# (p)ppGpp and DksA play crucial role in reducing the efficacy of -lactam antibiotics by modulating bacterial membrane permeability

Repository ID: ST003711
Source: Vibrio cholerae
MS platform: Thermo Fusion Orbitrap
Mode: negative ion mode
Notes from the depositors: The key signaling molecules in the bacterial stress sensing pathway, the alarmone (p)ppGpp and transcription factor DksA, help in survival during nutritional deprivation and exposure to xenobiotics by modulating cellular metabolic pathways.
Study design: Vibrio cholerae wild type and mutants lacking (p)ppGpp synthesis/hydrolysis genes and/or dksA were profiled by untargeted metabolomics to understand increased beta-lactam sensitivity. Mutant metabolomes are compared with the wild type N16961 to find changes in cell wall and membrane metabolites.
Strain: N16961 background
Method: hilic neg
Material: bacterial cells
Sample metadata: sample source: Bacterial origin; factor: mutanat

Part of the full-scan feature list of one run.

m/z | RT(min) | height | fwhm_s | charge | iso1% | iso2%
204.005 | 6.05 | 2.5e4 | 9 | - | - | -
241.960 | 6.05 | 2.1e4 | 11 | - | - | -
189.040 | 6.05 | 2.0e4 | 9 | - | - | -
546.065 | 6.05 | 1.9e4 | 7 | - | - | -
259.932 | 6.05 | 1.6e4 | 11 | - | - | -
163.025 | 6.05 | 1.6e4 | 14 | - | - | -
498.044 | 6.05 | 1.4e4 | 9 | - | - | -
255.110 | 6.05 | 1.4e4 | 7 | - | - | -
303.035 | 6.05 | 1.3e4 | 7 | - | - | -
512.574 | 6.05 | 1.2e4 | 11 | - | - | -
528.054 | 6.05 | 1.0e4 | 9 | - | - | -
193.035 | 6.05 | 7.7e3 | 7 | - | - | -
248.078 | 6.05 | 7.0e3 | 7 | - | - | -
168.028 | 6.08 | 5.5e4 | 9 | - | - | -
281.979 | 6.08 | 5.3e4 | 9 | - | - | -
455.098 | 6.08 | 4.2e4 | 9 | - | - | -
245.971 | 6.08 | 3.9e4 | 5 | - | - | -
233.030 | 6.08 | 3.6e4 | 5 | - | - | -
242.067 | 6.08 | 3.0e4 | 7 | - | - | -
221.976 | 6.08 | 2.4e4 | 9 | - | - | -
228.049 | 6.08 | 2.3e4 | 9 | - | - | -
266.005 | 6.08 | 2.1e4 | 9 | - | - | -
210.992 | 6.08 | 1.9e4 | 7 | - | - | -
265.057 | 6.08 | 1.7e4 | 9 | - | - | -
139.040 | 6.08 | 1.6e4 | 9 | - | - | -
288.120 | 6.08 | 1.5e4 | 7 | - | - | -
211.001 | 6.08 | 1.5e4 | 14 | - | - | -
136.863 | 6.08 | 1.4e4 | 12 | - | - | -
321.049 | 6.08 | 1.4e4 | 9 | - | - | -
557.081 | 6.08 | 1.3e4 | 7 | - | - | -
157.014 | 6.08 | 1.3e4 | 7 | - | - | -
149.009 | 6.08 | 1.2e4 | 11 | - | - | -
156.067 | 6.08 | 1.1e4 | 12 | - | - | -
125.024 | 6.08 | 1.1e4 | 12 | - | - | -
186.041 | 6.08 | 9.9e3 | 9 | - | - | -
132.995 | 6.08 | 9.9e3 | 18 | - | - | -
267.963 | 6.08 | 9.8e3 | 7 | - | - | -
278.088 | 6.08 | 9.4e3 | 9 | - | - | -
407.045 | 6.08 | 9.0e3 | 9 | - | - | -
302.136 | 6.08 | 8.7e3 | 12 | - | - | -
